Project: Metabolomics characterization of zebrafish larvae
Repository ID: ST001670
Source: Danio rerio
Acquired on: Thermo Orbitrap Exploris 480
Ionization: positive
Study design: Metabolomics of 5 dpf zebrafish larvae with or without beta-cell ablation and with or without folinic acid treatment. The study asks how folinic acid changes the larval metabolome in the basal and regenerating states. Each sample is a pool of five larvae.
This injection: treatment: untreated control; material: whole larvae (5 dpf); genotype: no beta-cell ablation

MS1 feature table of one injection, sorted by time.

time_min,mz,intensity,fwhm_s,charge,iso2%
6.28,224.082,6.1e5,4,1,-
6.28,252.073,2.7e5,5,-,-
6.28,288.192,2.5e5,5,-,-
6.28,286.311,2.4e5,5,-,-
6.28,332.218,2.3e5,5,-,-
6.28,226.097,1.7e5,4,-,-
6.28,306.049,1.6e5,13,-,-
6.28,267.153,1.2e5,3,-,-
6.28,452.350,9.0e4,5,-,-
6.28,318.300,8.7e4,3,-,-
6.28,226.119,8.6e4,4,-,-
6.28,352.124,8.1e4,5,-,-
6.29,387.260,4.4e5,4,1,-
6.29,263.139,2.8e5,5,1,-
6.29,183.186,2.7e5,3,-,-
6.29,272.186,2.7e5,3,-,-
6.29,430.389,2.4e5,5,1,-
6.29,274.274,2.2e5,7,-,-
6.29,188.128,2.0e5,17,-,-
6.29,318.202,2.0e5,4,-,-
6.29,397.129,1.7e5,5,-,-
6.29,325.321,1.6e5,3,-,-
6.29,426.406,1.5e5,3,-,-
6.29,252.123,1.5e5,9,-,-
6.29,452.421,1.2e5,3,-,-
6.29,439.291,9.6e4,3,-,-
6.29,316.212,8.3e4,4,-,-
6.30,294.145,4.1e5,4,1,-
6.30,229.182,3.9e5,4,-,-
6.30,341.353,1.3e5,5,-,-
6.30,157.170,1.2e5,3,-,-
6.30,224.057,1.1e5,23,-,-
6.30,155.054,9.7e4,6,-,-
6.32,355.369,4.4e5,3,1,-
6.32,213.116,3.5e5,3,-,-
6.32,274.101,2.7e5,3,-,-
6.32,292.129,1.7e5,5,-,-
6.32,202.038,1.2e5,3,-,-
6.32,296.158,1.1e5,3,-,-
6.32,381.384,1.1e5,3,-,-
6.32,412.209,9.5e4,7,-,-
6.32,199.144,9.4e4,4,-,-
6.32,361.139,8.8e4,5,-,-
6.32,221.096,8.5e4,5,-,-
6.32,280.175,8.3e4,3,-,-
6.34,328.223,2.5e5,7,-,-
6.34,260.076,2.1e5,14,-,-
6.34,389.149,1.9e5,6,-,-
6.34,251.106,1.5e5,3,-,-
6.34,258.169,1.2e5,14,-,-
6.34,323.181,1.1e5,4,-,-
6.34,347.268,9.2e4,12,-,-
6.34,272.122,7.9e4,8,-,-
6.35,363.166,5.4e5,5,1,-
6.35,546.488,2.2e5,9,1,-
6.35,205.071,1.9e5,16,-,-
6.35,315.128,1.5e5,4,-,-
6.35,305.113,1.4e5,5,-,-
6.35,314.207,1.4e5,5,-,-
6.35,288.217,1.4e5,3,-,-
6.35,245.177,1.4e5,10,-,-
6.35,249.108,1.2e5,7,-,-
6.35,410.129,1.0e5,17,-,-
6.35,210.134,1.0e5,12,-,-
6.35,290.171,9.2e4,18,-,-
6.35,230.059,8.6e4,5,-,-
6.35,288.253,8.1e4,13,-,-
6.35,426.277,8.0e4,3,-,-
6.36,174.185,5.2e5,3,-,-
6.36,253.118,5.1e5,9,1,-
6.36,403.198,1.8e5,4,-,-
6.36,280.129,1.7e5,5,-,-
6.36,219.134,9.9e4,6,-,-
6.36,271.090,9.7e4,6,-,-
6.37,112.051,3.7e5,14,-,-
6.37,304.212,1.0e5,7,-,-
6.38,258.124,4.3e5,3,1,-
6.38,337.143,1.8e5,36,1,-
6.38,270.120,1.6e5,7,-,-
6.38,283.129,1.4e5,3,-,-
6.38,156.636,1.2e5,5,-,-
6.38,285.156,1.2e5,8,-,-
6.38,152.047,8.5e4,8,-,-
6.39,229.110,3.2e5,3,-,-
6.39,276.070,3.1e5,8,-,-
6.39,318.228,2.6e5,4,1,17
6.39,245.092,2.2e5,5,1,-
6.39,274.238,1.3e5,18,-,-
6.39,345.192,1.1e5,3,-,-
6.39,227.070,9.8e4,10,-,-
6.40,307.096,9.1e4,8,-,-
6.40,198.087,8.2e4,20,-,-
6.42,156.152,2.7e5,3,-,-
6.42,237.123,2.2e5,5,1,-
6.42,299.105,1.8e5,5,-,-
6.42,162.046,1.4e5,7,-,-
6.42,248.097,1.3e5,18,-,-
6.42,429.271,1.2e5,10,-,-
6.42,345.278,1.1e5,3,-,-
6.42,167.011,1.0e5,10,-,-
6.42,306.153,9.3e4,7,-,-
6.42,285.083,8.9e4,6,-,-
6.43,136.062,4.5e5,35,-,-
6.43,318.081,2.0e5,3,-,-
6.43,328.134,1.4e5,6,-,-
6.43,288.142,8.8e4,6,-,-
6.44,259.086,6.5e5,9,1,5
6.45,214.163,3.1e5,5,-,-
6.45,302.196,2.1e5,7,1,-
6.45,153.139,1.0e5,3,-,-
6.46,234.062,2.2e5,6,-,-
6.46,274.055,2.0e5,5,-,-
6.46,227.064,1.7e5,6,-,-
6.46,404.145,1.2e5,5,-,-
6.46,247.167,1.2e5,28,-,-
6.46,172.060,1.1e5,6,-,-
6.46,209.104,1.0e5,12,-,-
6.46,206.067,1.0e5,7,-,-
6.46,304.082,8.8e4,6,-,-
6.46,474.198,8.0e4,6,-,-
6.47,189.087,7.4e5,7,1,-
6.47,307.044,3.4e5,7,-,-
6.47,300.075,2.7e5,7,-,-
6.47,312.061,2.1e5,7,-,-
6.47,252.109,2.0e5,24,-,-
6.47,305.092,1.8e5,6,-,-
6.47,159.146,1.3e5,3,-,-
6.47,273.102,1.1e5,7,-,-
6.47,130.050,8.1e4,7,-,-
6.48,296.087,7.5e5,7,1,-
6.48,302.150,4.6e5,16,1,-
6.48,220.087,4.2e5,7,-,-
6.48,198.105,3.8e5,6,-,-
6.48,227.043,1.4e5,7,-,-
6.48,260.222,1.0e5,22,-,-
6.48,367.144,9.5e4,7,-,-
6.49,244.108,4.9e5,4,1,-
6.49,145.047,1.2e5,7,-,-
6.49,300.116,9.0e4,5,-,-
6.51,348.104,6.2e5,6,1,-
6.51,278.093,3.3e5,7,-,-
6.51,359.125,1.4e5,24,-,-
6.51,187.108,1.4e5,5,-,-
6.51,298.249,1.2e5,5,-,-
6.51,129.066,1.1e5,28,-,-
6.51,210.103,9.2e4,5,-,-
6.51,262.130,8.7e4,12,-,-
6.52,314.161,3.5e5,4,1,-
6.52,442.120,1.9e5,5,-,-
6.52,244.129,1.8e5,9,-,-
6.52,420.138,1.7e5,5,-,-
6.52,149.628,1.6e5,4,-,-
6.52,447.136,1.4e5,4,-,-
6.52,186.058,1.3e5,25,-,-
6.53,102.128,1.9e5,4,-,-
6.53,192.159,1.6e5,3,-,-
6.53,246.145,1.5e5,10,-,-
6.53,425.154,1.2e5,5,-,-
6.53,294.145,8.3e4,7,-,-
6.53,287.111,8.0e4,8,-,-
6.55,153.054,5.9e5,7,-,-
6.55,186.112,3.0e5,7,1,-
6.55,163.109,2.0e5,6,-,-
6.55,265.075,1.8e5,9,-,-
6.55,268.129,1.2e5,8,-,-
6.55,761.455,9.0e4,6,1,-
6.55,177.123,8.9e4,5,-,-
6.55,135.030,8.1e4,7,-,-
6.56,162.059,3.7e5,7,-,-
6.56,168.052,2.3e5,8,-,-
6.56,273.121,1.9e5,7,-,-
6.56,153.041,1.1e5,7,-,-
6.56,196.021,8.8e4,6,-,-
6.57,197.115,2.1e5,7,-,-
6.57,210.110,2.1e5,7,-,-
6.57,655.183,1.8e5,4,-,-
6.57,760.224,1.5e5,5,-,-
6.57,279.180,1.3e5,7,-,-
6.57,175.036,8.4e4,7,-,-
6.57,300.181,8.1e4,7,-,-
6.60,154.138,3.2e5,8,-,-
6.60,357.177,1.9e5,5,1,-
6.60,218.081,1.2e5,6,-,-
6.60,526.153,1.2e5,5,-,-
6.60,192.011,9.4e4,8,-,-
6.60,283.129,8.4e4,6,-,-
6.60,217.118,8.3e4,5,-,-
6.61,244.154,5.1e5,6,1,-
6.61,345.102,3.8e5,6,1,-
6.61,387.112,2.9e5,6,1,-
6.61,194.118,2.2e5,41,-,-
6.61,235.108,2.2e5,7,1,-
6.61,306.049,1.6e5,7,-,-
6.61,258.109,9.9e4,5,-,-
6.61,308.146,9.1e4,8,-,-
6.61,192.138,8.5e4,5,-,-
6.62,356.147,5.6e5,5,1,-
6.62,411.125,3.3e5,5,-,-
6.62,526.176,2.1e5,4,-,-
6.62,200.197,1.5e5,22,-,-
